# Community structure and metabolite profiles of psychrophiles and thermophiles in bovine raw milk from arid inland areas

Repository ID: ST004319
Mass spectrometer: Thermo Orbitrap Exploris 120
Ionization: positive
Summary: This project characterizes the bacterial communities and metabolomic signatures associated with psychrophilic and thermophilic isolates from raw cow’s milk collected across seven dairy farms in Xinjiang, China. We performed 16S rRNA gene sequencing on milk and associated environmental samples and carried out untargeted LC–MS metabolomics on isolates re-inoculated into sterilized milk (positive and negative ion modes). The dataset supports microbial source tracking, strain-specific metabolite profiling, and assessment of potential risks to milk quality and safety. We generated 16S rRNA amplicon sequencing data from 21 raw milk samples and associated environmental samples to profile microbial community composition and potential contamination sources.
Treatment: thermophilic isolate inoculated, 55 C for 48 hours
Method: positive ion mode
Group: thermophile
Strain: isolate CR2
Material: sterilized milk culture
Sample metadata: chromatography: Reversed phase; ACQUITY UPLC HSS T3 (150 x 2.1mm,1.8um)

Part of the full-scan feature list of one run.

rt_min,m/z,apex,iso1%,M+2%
6.17,326.3786,2.5e5,-,-
6.17,350.3424,2.5e5,28,-
6.17,353.2694,2.0e5,-,-
6.17,368.3529,1.9e5,-,-
6.17,537.3039,1.6e5,-,-
6.17,381.2622,1.4e5,-,-
6.17,390.2987,6.7e4,-,-
6.17,812.6147,6.5e4,-,-
6.17,343.2273,3.5e5,30,-
6.17,299.2586,1.6e5,-,-
6.17,883.5451,1.4e5,69,-
6.17,614.3916,8.7e4,-,-
6.17,447.1366,8.1e4,-,-
6.18,223.0640,5.5e5,-,-
6.18,237.1852,8.8e4,-,-
6.18,497.3109,8.1e4,-,-
6.18,338.1397,7.7e4,-,-
6.18,317.2107,5.8e4,-,-
6.18,413.3787,4.8e5,-,-
6.18,356.2799,3.2e5,32,-
6.18,716.5666,1.1e5,-,-
6.18,299.0621,1.0e5,-,-
6.18,566.3459,7.4e4,-,-
6.18,225.0609,7.2e4,-,-
6.18,668.1782,7.1e4,-,-
6.19,297.0829,3.6e5,25,-
6.19,224.0634,9.4e4,-,-
6.19,293.3005,9.1e4,-,-
6.19,201.1641,8.9e4,-,-
6.19,763.5203,7.8e4,-,-
6.19,281.2479,7.6e4,-,-
6.19,495.1746,7.1e4,-,-
6.19,446.1213,6.9e4,-,-
6.19,811.6685,6.7e4,-,-
6.19,413.1124,9.4e4,-,-
6.19,130.5217,6.5e4,-,-
6.20,329.1025,5.6e5,24,-
6.20,351.2532,1.3e5,-,-
6.20,530.3333,9.0e4,-,-
6.20,414.3957,4.1e5,29,-
6.20,386.3270,4.0e5,22,-
6.20,510.3560,3.7e5,-,-
6.20,380.3516,3.6e5,-,-
6.20,478.2934,2.1e5,45,-
6.20,915.3850,1.8e5,-,-
6.20,910.4288,1.8e5,55,-
6.20,445.1203,1.8e5,-,-
6.20,426.2282,1.7e5,45,-
6.20,494.1735,1.6e5,-,-
6.20,298.3474,1.3e5,-,-
6.20,654.4348,1.1e5,-,-
6.20,417.2410,9.4e4,-,-
6.20,239.1493,8.8e4,-,-
6.20,488.3015,8.6e4,-,-
6.20,304.3004,7.9e4,-,-
6.20,408.3525,7.7e4,-,-
6.20,746.5680,7.6e4,-,-
6.20,570.4586,7.6e4,-,-
6.20,208.0157,7.3e4,-,-
6.20,255.2321,7.0e4,-,-
6.20,315.1963,6.6e4,-,-
6.20,774.6000,6.3e4,-,-
6.21,424.3775,3.8e5,28,-
6.21,407.1857,1.6e5,-,-
6.21,381.3537,1.5e5,-,-
6.21,354.3377,1.1e5,-,-
6.21,544.3393,8.7e4,-,-
6.21,123.0918,8.0e4,-,-
6.21,215.1257,7.9e4,-,-
6.21,193.1589,7.2e4,-,-
6.21,272.2949,7.1e4,-,-
6.21,165.9913,6.7e4,-,-
6.21,768.5542,6.6e4,-,-
6.21,309.3271,1.4e5,-,-
6.21,639.2175,9.3e4,-,-
6.21,637.3929,8.9e4,-,-
6.21,349.2745,8.3e4,-,-
6.21,427.1279,7.6e4,-,-
6.21,401.3466,6.9e4,-,-
6.21,704.5213,6.3e4,-,-
6.21,441.3739,5.7e4,-,-
6.22,638.4399,1.7e5,-,-
6.22,407.3470,1.7e5,-,-
6.22,446.1397,1.2e5,-,-
6.22,446.4209,1.0e5,-,-
6.22,122.0966,9.2e4,-,-
6.22,603.5341,8.8e4,-,-
6.22,482.4059,6.7e4,-,-
6.22,418.3363,6.5e4,-,-
6.22,791.6355,6.2e4,-,-
6.22,271.0970,2.0e5,-,-
6.22,331.1890,9.3e4,-,-
6.22,299.2009,9.0e4,-,-
6.22,181.1226,7.7e4,-,-
6.23,562.3173,1.5e5,-,-
6.23,251.1497,1.0e5,-,-
6.23,614.3920,9.7e4,-,-
6.23,526.4321,9.0e4,-,-
6.23,760.5122,8.4e4,-,-
6.23,359.3164,7.2e4,-,-
